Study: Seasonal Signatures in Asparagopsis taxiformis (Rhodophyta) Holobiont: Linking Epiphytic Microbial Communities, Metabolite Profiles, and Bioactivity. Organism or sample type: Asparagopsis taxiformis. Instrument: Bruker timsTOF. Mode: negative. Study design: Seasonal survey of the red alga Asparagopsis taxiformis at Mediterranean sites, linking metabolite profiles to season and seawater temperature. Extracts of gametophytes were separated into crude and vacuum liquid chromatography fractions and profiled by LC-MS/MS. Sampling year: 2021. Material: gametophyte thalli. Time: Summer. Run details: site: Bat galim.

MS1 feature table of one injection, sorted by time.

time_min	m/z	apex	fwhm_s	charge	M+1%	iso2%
11.65	378.851	3.1e3	13	-	-	-
11.65	239.911	2.8e3	15	-	-	-
11.65	150.887	1.2e3	6	-	-	-
11.67	318.885	6.0e3	10	1	20	57
11.67	376.856	3.4e3	15	-	-	-
11.67	416.814	2.8e3	10	-	-	-
11.67	298.879	2.7e3	10	-	-	-
11.67	260.874	2.6e3	16	-	-	-
11.67	300.875	2.3e3	9	-	-	-
11.67	156.943	1.9e3	11	-	-	-
11.70	240.908	5.0e3	15	-	-	-
11.70	180.941	4.5e3	13	-	-	-
11.70	158.939	2.9e3	16	-	-	-
11.70	436.821	2.3e3	10	-	-	-
11.70	216.854	2.2e3	17	-	-	-
11.70	178.844	2.1e3	12	-	-	-
11.70	418.811	1.8e3	8	-	-	-
11.70	380.848	1.3e3	8	-	-	-
11.72	135.895	5.7e3	14	-	-	-
11.72	278.871	5.3e3	13	-	-	-
11.72	277.875	5.0e3	15	-	-	-
11.72	238.891	2.9e3	13	-	-	-
11.72	132.900	2.7e3	19	-	-	-
11.72	137.892	2.1e3	15	-	-	-
11.72	180.842	2.0e3	9	-	-	-
11.72	119.924	1.5e3	9	-	-	-
11.74	100.968	2.5e3	18	-	-	-
11.74	382.841	1.6e3	7	-	-	-
11.78	198.897	5.3e3	24	-	-	-
11.78	354.853	3.4e3	19	1	34	65
11.79	196.902	5.4e3	46	-	-	-
11.81	196.869	1.9e3	10	-	-	-
11.85	274.880	3.4e3	13	-	-	-
11.85	119.947	2.3e3	12	-	-	-
11.85	118.942	1.2e3	7	-	-	-
11.86	134.973	2.4e3	48	-	-	-
11.86	138.875	1.5e3	12	-	-	-
11.86	136.877	1.4e3	7	-	-	-
11.86	248.895	1.3e3	13	-	-	-
11.90	118.952	3.2e3	28	-	-	-
11.90	180.926	2.2e3	24	-	-	-
11.92	352.861	4.9e3	25	-	-	-
11.92	246.898	4.3e3	18	-	-	-
11.92	116.972	1.7e3	14	-	-	-
11.96	286.891	3.5e3	20	-	-	-
11.96	178.903	3.2e3	38	-	-	-
11.96	156.921	1.7e3	42	-	-	-
11.96	429.213	1.5e3	13	-	-	-
11.97	204.913	3.6e3	30	-	-	-
11.97	392.855	2.8e3	29	-	-	-
11.99	394.853	1.5e3	11	-	-	-
12.01	240.871	3.4e3	16	-	-	-
12.01	238.870	2.7e3	16	-	-	-
12.01	237.871	2.6e3	16	-	-	-
12.01	236.871	1.7e3	11	-	-	-
12.01	242.874	1.6e3	14	-	-	-
12.01	164.896	1.4e3	13	-	-	-
12.04	138.911	3.5e3	34	-	-	-
12.04	226.830	2.7e3	36	-	-	-
12.04	239.871	1.5e3	13	-	-	-
12.06	162.894	3.9e3	12	-	-	-
12.06	350.839	3.0e3	29	-	-	-
12.06	284.868	2.9e3	32	-	-	-
12.06	234.872	2.0e3	15	-	-	-
12.06	156.895	1.8e3	10	-	-	-
12.06	428.859	1.6e3	8	-	-	-
12.08	496.797	1.6e3	18	-	-	-
12.08	508.055	1.5e3	18	-	-	-
12.08	216.935	1.4e3	9	-	-	-
12.08	556.795	1.3e3	12	-	-	-
12.08	562.768	1.2e3	8	-	-	-
12.10	416.842	4.3e3	25	-	-	-
12.10	434.856	2.7e3	29	-	-	-
12.10	456.804	2.5e3	23	-	-	-
12.10	375.870	1.9e3	17	-	-	-
12.10	436.838	1.7e3	5	-	-	-
12.10	580.813	1.6e3	16	-	-	-
12.10	652.789	1.3e3	8	-	-	-
12.10	840.699	1.2e3	5	-	-	-
12.12	244.875	4.9e3	37	-	-	-
12.12	272.884	4.8e3	45	-	-	-
12.12	140.978	3.6e3	39	-	-	-
12.12	310.878	3.4e3	31	-	-	-
12.12	390.832	2.9e3	27	-	-	-
12.12	244.906	2.3e3	39	-	-	-
12.12	192.911	2.3e3	54	-	-	-
12.12	160.893	1.8e3	18	-	-	-
12.12	159.894	1.7e3	18	-	-	-
12.12	246.943	1.7e3	32	-	-	-
12.12	482.872	1.6e3	16	-	-	-
12.12	362.891	1.5e3	12	-	-	-
12.12	395.851	1.5e3	11	-	-	-
12.12	322.897	1.1e3	9	-	-	-
12.13	375.855	2.1e3	23	-	-	-
12.13	402.869	1.4e3	17	-	-	-
12.13	587.799	1.3e3	6	-	-	-
12.13	184.968	1.2e3	19	-	-	-
12.15	350.870	3.6e3	34	-	-	-
12.15	456.835	3.3e3	25	-	-	-
12.15	416.900	2.4e3	27	-	-	-
12.15	408.856	2.2e3	21	-	-	-
12.15	401.871	2.0e3	22	-	-	-
12.15	522.807	2.0e3	27	-	-	-
12.15	640.783	1.9e3	14	-	-	-
12.15	534.820	1.7e3	12	-	-	-
12.15	559.815	1.6e3	13	-	-	-
12.15	685.776	1.6e3	6	-	-	-
12.17	612.797	7.2e3	19	-	-	-
12.17	546.826	4.4e3	23	-	-	-
12.17	718.762	2.6e3	17	-	-	-
12.17	417.862	2.1e3	16	-	-	-
12.17	632.794	2.0e3	14	-	-	-
12.17	930.689	1.5e3	13	-	-	-
12.19	824.725	3.4e3	19	-	-	-
12.19	376.907	2.8e3	28	-	-	-
12.19	562.800	2.1e3	23	-	-	-
12.19	665.780	1.8e3	12	-	-	-
12.19	368.885	1.6e3	21	-	-	-
12.20	579.812	2.3e3	16	-	-	-
12.20	310.935	2.2e3	35	-	-	-
12.20	384.877	2.2e3	19	-	-	-
12.20	540.822	1.6e3	23	-	-	-
12.20	628.771	1.6e3	20	-	-	-
12.20	474.848	1.5e3	22	-	-	-
12.22	176.896	5.0e3	38	-	-	-
12.22	270.943	2.0e3	33	-	-	-
12.22	355.874	1.2e3	10	-	-	-
12.24	195.906	6.6e3	50	-	-	-
12.24	347.887	6.4e3	22	-	-	-
12.24	367.883	6.1e3	19	-	-	-
12.24	555.810	1.5e3	12	-	-	-
12.24	428.835	1.5e3	32	-	-	-
12.25	670.756	2.6e3	22	-	-	-
12.25	166.958	1.8e3	36	-	-	-
12.25	323.884	1.8e3	12	-	-	-
12.25	204.971	1.4e3	15	-	-	-
12.27	641.778	1.4e3	12	-	-	-
12.29	141.017	3.6e3	44	-	-	-
12.29	376.866	1.7e3	19	-	-	-
12.29	449.845	1.7e3	11	-	-	-
12.29	410.863	1.5e3	20	-	-	-
12.31	162.960	3.9e3	36	-	-	-
12.31	564.792	2.7e3	22	-	-	-
12.31	396.862	2.4e3	19	-	-	-
12.32	436.844	3.7e3	29	-	-	-
12.32	476.837	2.7e3	24	-	-	-
12.32	429.848	1.5e3	7	-	-	-
12.32	452.818	1.3e3	13	-	-	-
12.34	604.784	1.4e3	10	-	-	-
12.36	458.827	2.6e3	40	-	-	-
12.39	370.873	5.1e3	26	-	-	-
12.39	492.812	1.3e3	15	-	-	-
12.41	472.819	1.8e3	21	-	-	-
12.43	264.909	5.0e3	35	-	-	-
12.43	330.881	3.4e3	29	-	-	-
12.43	348.890	1.5e3	18	-	-	-
12.43	508.797	1.4e3	16	-	-	-
12.43	358.867	1.2e3	9	-	-	-
12.44	304.901	2.8e3	26	-	-	-
12.46	406.849	2.1e3	24	-	-	-
12.48	220.918	1.6e3	18	-	-	-
12.50	340.878	1.8e3	33	-	-	-
12.50	494.803	1.0e3	13	-	-	-
12.51	224.916	4.9e3	40	-	-	-
12.51	388.839	1.9e3	31	-	-	-
12.51	402.833	1.5e3	27	-	-	-
12.51	322.867	1.4e3	20	-	-	-
12.51	502.793	1.3e3	8	-	-	-
12.55	300.885	3.0e3	40	-	-	-
12.55	424.816	1.8e3	26	-	-	-
12.55	115.004	1.7e3	44	-	-	-
12.55	384.823	1.6e3	39	-	-	-
12.55	422.824	1.4e3	11	-	-	-
12.56	464.790	1.3e3	15	-	-	-
12.58	158.944	2.7e3	39	-	-	-
12.58	522.783	1.3e3	13	-	-	-
12.60	260.893	3.9e3	73	-	-	-
12.60	198.937	2.3e3	40	-	-	-
12.62	462.800	1.4e3	12	-	-	-
12.62	238.911	1.4e3	33	-	-	-
12.63	520.781	1.4e3	42	-	-	-
12.68	322.848	1.3e3	8	-	-	-
12.70	460.813	1.4e3	4	-	-	-
12.74	482.797	1.5e3	49	-	-	-
12.74	544.773	1.3e3	14	-	-	-
12.75	133.014	3.3e3	49	-	-	-
12.75	540.782	1.7e3	47	-	-	-
12.75	504.781	1.4e3	33	-	-	-
12.75	480.786	1.4e3	5	-	-	-
12.75	378.838	1.3e3	9	-	-	-
12.77	362.841	2.1e3	61	-	-	-
12.77	522.774	1.4e3	26	-	-	-
12.77	380.849	1.4e3	20	-	-	-
12.80	438.835	2.0e3	43	-	-	-
12.80	562.761	1.6e3	20	-	-	-
12.82	300.867	2.3e3	56	-	-	-
12.84	460.815	1.5e3	34	-	-	-
12.86	220.900	2.9e3	66	-	-	-
12.86	398.843	2.2e3	42	-	-	-
12.86	216.929	2.2e3	62	-	-	-
